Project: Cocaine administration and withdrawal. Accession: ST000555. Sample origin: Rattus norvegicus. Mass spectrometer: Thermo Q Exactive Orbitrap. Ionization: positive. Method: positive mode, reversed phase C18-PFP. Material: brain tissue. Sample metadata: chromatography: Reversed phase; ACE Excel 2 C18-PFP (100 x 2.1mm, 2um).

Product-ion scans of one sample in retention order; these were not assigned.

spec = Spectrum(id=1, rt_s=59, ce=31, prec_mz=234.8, mz_values=[118.1, 217.1, 179.0], intensity_values=[100, 11, 4])

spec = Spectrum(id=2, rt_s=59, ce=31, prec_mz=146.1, mz_values=[128.1, 87.1, 104.1, 129.0, 86.1, 60.2, 127.1], intensity_values=[100, 97, 75, 51, 24, 13, 10])

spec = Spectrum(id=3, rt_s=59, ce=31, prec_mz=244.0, mz_values=[112.2], intensity_values=[100])

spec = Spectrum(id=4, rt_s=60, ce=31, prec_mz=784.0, mz_values=[324.9, 486.7, 486.0, 648.8, 288.8, 271.0], intensity_values=[100, 53, 12, 9, 8, 7])

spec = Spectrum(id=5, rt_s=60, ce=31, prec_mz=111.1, mz_values=[84.1, 94.1, 82.2, 83.2, 69.2, 93.1, 68.1, 81.2, 111.0], intensity_values=[100, 99, 82, 55, 27, 18, 9, 8, 5])

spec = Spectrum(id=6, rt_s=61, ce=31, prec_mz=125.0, mz_values=[107.1, 97.2, 81.1, 106.0, 108.2, 96.3, 68.2, 82.2, 69.1, 79.0], intensity_values=[100, 36, 30, 23, 19, 17, 12, 11, 11, 11])

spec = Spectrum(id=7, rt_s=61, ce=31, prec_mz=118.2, mz_values=[72.1], intensity_values=[100])

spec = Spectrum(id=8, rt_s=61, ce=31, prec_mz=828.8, mz_values=[486.6, 384.7, 648.6, 687.9, 565.9, 426.9, 325.0, 747.7, 603.1, 632.2], intensity_values=[100, 63, 59, 50, 39, 21, 17, 16, 16, 13])

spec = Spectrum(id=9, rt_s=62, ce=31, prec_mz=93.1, mz_values=[75.1, 57.1], intensity_values=[100, 7])

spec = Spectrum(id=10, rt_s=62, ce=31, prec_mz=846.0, mz_values=[828.8, 486.6, 648.9, 817.8, 667.0, 666.1, 763.2, 781.1, 810.9, 646.0], intensity_values=[100, 73, 70, 40, 39, 36, 29, 21, 20, 17])

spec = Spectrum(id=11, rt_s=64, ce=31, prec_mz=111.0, mz_values=[83.1, 93.2, 69.2, 67.2, 111.1, 82.2, 68.1, 84.1, 55.0, 92.5], intensity_values=[100, 97, 60, 29, 19, 17, 13, 8, 6, 5])

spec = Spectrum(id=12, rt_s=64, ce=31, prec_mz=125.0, mz_values=[107.2, 97.1, 81.1, 96.2, 69.1, 83.2, 106.1, 108.1, 79.2, 68.2], intensity_values=[100, 56, 24, 17, 13, 12, 10, 10, 9, 8])

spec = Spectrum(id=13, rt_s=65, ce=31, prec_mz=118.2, mz_values=[72.1], intensity_values=[100])

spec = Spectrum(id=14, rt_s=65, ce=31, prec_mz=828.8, mz_values=[666.9, 452.2, 324.9, 413.4, 816.6, 486.9, 809.9, 503.4, 485.9, 718.2], intensity_values=[100, 99, 83, 71, 65, 59, 51, 39, 37, 36])

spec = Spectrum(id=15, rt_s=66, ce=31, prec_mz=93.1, mz_values=[75.1, 57.1], intensity_values=[100, 12])

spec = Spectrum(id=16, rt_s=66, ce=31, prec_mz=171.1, mz_values=[124.1, 153.0, 125.1], intensity_values=[100, 31, 9])

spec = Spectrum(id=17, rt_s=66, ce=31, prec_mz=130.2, mz_values=[84.1], intensity_values=[100])

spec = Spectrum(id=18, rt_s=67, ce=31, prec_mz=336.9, mz_values=[169.2], intensity_values=[100])

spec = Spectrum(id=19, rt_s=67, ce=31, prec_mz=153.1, mz_values=[136.1, 107.1], intensity_values=[100, 34])

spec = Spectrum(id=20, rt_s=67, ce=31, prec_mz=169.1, mz_values=[141.0, 152.0, 124.1, 151.2, 142.1, 153.1, 126.0], intensity_values=[100, 21, 17, 17, 7, 6, 4])

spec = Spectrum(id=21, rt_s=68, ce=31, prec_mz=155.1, mz_values=[138.1, 137.1, 108.1, 109.1, 107.1, 136.1], intensity_values=[100, 92, 29, 28, 8, 6])

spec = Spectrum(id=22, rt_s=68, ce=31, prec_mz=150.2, mz_values=[133.1, 104.1], intensity_values=[100, 31])

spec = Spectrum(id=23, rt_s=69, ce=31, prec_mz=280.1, mz_values=[262.2], intensity_values=[100])

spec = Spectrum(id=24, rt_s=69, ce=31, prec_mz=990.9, mz_values=[925.4, 907.9, 926.9], intensity_values=[100, 79, 45])

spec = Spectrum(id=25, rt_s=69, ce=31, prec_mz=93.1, mz_values=[75.2, 57.1], intensity_values=[100, 7])

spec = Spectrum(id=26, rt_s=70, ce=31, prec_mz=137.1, mz_values=[137.1, 119.0, 95.2, 81.2, 110.0, 73.1, 65.1, 100.1, 108.4, 90.1], intensity_values=[100, 77, 25, 19, 13, 12, 10, 10, 9, 8])

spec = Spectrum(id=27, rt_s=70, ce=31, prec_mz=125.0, mz_values=[107.1, 97.1, 108.2, 69.2, 81.1, 82.1, 106.1, 96.1, 125.2, 83.1], intensity_values=[100, 49, 27, 27, 25, 24, 19, 16, 15, 11])

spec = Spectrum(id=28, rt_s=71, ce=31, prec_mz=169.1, mz_values=[151.1, 141.0, 123.2, 152.1, 150.2, 107.1], intensity_values=[100, 54, 15, 11, 8, 8])

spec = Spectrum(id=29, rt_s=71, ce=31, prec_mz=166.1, mz_values=[148.9, 120.1], intensity_values=[100, 7])

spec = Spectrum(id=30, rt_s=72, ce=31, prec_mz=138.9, mz_values=[121.1, 95.2, 83.1, 111.2, 81.1, 93.2, 120.3], intensity_values=[100, 9, 9, 6, 5, 4, 4])

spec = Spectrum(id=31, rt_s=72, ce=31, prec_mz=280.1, mz_values=[262.1], intensity_values=[100])

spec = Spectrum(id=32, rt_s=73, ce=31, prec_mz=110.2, mz_values=[93.1, 67.1, 83.1, 81.1, 82.1, 92.3, 68.1, 95.3, 91.1], intensity_values=[100, 43, 38, 29, 22, 14, 13, 6, 6])

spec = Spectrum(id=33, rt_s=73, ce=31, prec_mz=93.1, mz_values=[75.2, 57.1], intensity_values=[100, 7])

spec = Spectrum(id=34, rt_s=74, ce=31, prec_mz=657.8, mz_values=[586.1, 226.9, 465.0, 647.3, 639.4, 604.8, 575.8, 484.2, 608.6, 509.7], intensity_values=[100, 68, 50, 36, 34, 29, 27, 24, 23, 17])

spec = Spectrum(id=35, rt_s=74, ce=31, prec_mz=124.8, mz_values=[107.1, 97.1, 81.2, 69.1, 82.2, 106.1, 68.2, 96.1, 83.2, 125.1], intensity_values=[100, 30, 17, 14, 13, 11, 10, 6, 5, 5])

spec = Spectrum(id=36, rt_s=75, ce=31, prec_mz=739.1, mz_values=[577.2, 684.4, 620.7, 720.4, 657.2, 702.4, 719.5, 486.6, 360.2, 490.3], intensity_values=[100, 55, 52, 52, 44, 40, 30, 29, 27, 26])

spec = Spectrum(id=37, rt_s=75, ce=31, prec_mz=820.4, mz_values=[730.0, 724.4, 546.2, 738.7, 771.1, 490.0, 705.6, 567.9, 770.3, 761.7], intensity_values=[100, 59, 41, 36, 30, 29, 27, 26, 25, 25])

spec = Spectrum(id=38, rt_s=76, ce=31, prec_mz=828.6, mz_values=[486.6, 810.4, 648.7, 502.4, 325.1, 485.5, 811.2, 419.4, 422.2, 647.9], intensity_values=[100, 99, 66, 36, 30, 29, 26, 22, 19, 18])

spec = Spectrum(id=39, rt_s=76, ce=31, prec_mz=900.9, mz_values=[449.1, 809.7, 530.4, 851.2, 737.8, 647.9, 648.7], intensity_values=[100, 56, 52, 32, 12, 10, 8])

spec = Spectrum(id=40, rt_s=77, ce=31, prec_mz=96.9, mz_values=[69.1, 79.2, 55.2, 97.2, 67.4], intensity_values=[100, 97, 26, 14, 5])

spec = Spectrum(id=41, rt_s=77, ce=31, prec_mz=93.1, mz_values=[75.0, 57.1], intensity_values=[100, 11])

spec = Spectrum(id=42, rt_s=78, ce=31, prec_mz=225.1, mz_values=[208.0], intensity_values=[100])

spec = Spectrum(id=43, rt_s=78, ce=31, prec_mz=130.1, mz_values=[84.1], intensity_values=[100])

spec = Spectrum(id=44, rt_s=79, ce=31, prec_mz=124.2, mz_values=[107.0, 81.1], intensity_values=[100, 6])

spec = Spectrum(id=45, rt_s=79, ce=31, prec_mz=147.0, mz_values=[129.1, 128.1, 86.1, 130.1, 101.1, 102.1, 85.1, 100.2, 120.1, 118.0], intensity_values=[100, 70, 37, 34, 22, 17, 17, 16, 8, 7])

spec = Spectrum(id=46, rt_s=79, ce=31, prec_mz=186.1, mz_values=[169.1, 140.2], intensity_values=[100, 19])

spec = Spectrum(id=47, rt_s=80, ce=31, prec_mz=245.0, mz_values=[113.2], intensity_values=[100])

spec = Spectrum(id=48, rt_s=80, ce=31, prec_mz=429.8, mz_values=[341.2, 353.1, 186.2, 371.1, 342.1, 370.1, 413.0, 388.2, 354.1, 315.8], intensity_values=[100, 27, 25, 18, 14, 13, 11, 9, 6, 5])

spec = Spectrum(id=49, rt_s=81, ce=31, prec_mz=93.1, mz_values=[75.1, 57.1], intensity_values=[100, 13])

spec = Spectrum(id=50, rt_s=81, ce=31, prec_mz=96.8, mz_values=[79.1, 69.2, 97.1, 55.1, 81.2, 67.4], intensity_values=[100, 60, 16, 13, 10, 9])

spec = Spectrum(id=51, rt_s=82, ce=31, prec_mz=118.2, mz_values=[100.1, 72.1], intensity_values=[100, 44])

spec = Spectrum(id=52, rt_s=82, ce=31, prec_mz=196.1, mz_values=[178.0, 196.1, 179.1, 163.9], intensity_values=[100, 29, 6, 4])

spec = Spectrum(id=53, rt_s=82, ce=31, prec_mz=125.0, mz_values=[107.1, 97.2, 81.2, 69.1, 82.2, 106.2, 125.1, 68.2, 83.1, 96.1], intensity_values=[100, 26, 17, 16, 15, 10, 7, 7, 6, 6])

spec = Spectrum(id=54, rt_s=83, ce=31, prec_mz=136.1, mz_values=[119.0, 89.1, 107.1], intensity_values=[100, 5, 4])

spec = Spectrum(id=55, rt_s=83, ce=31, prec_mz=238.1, mz_values=[220.1, 194.1, 221.1, 192.2, 178.1], intensity_values=[100, 25, 9, 8, 5])

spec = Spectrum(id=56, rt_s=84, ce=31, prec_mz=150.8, mz_values=[107.1, 133.1, 123.1, 132.0, 109.1, 122.1, 93.1, 89.1, 104.1], intensity_values=[100, 40, 36, 33, 23, 11, 9, 6, 5])

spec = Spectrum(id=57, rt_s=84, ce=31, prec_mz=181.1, mz_values=[135.1, 134.4, 136.1, 164.0, 133.2, 163.1], intensity_values=[100, 18, 9, 9, 7, 6])

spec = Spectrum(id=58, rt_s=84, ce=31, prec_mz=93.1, mz_values=[75.0, 57.1], intensity_values=[100, 11])

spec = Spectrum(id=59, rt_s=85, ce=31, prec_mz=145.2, mz_values=[85.1, 127.0, 99.1, 86.1, 103.1], intensity_values=[100, 65, 8, 7, 5])

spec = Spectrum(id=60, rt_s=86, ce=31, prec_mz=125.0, mz_values=[107.1, 97.1, 69.2, 81.1, 82.1, 108.1, 96.3, 68.1, 125.1, 83.1], intensity_values=[100, 22, 20, 17, 16, 13, 11, 8, 8, 7])
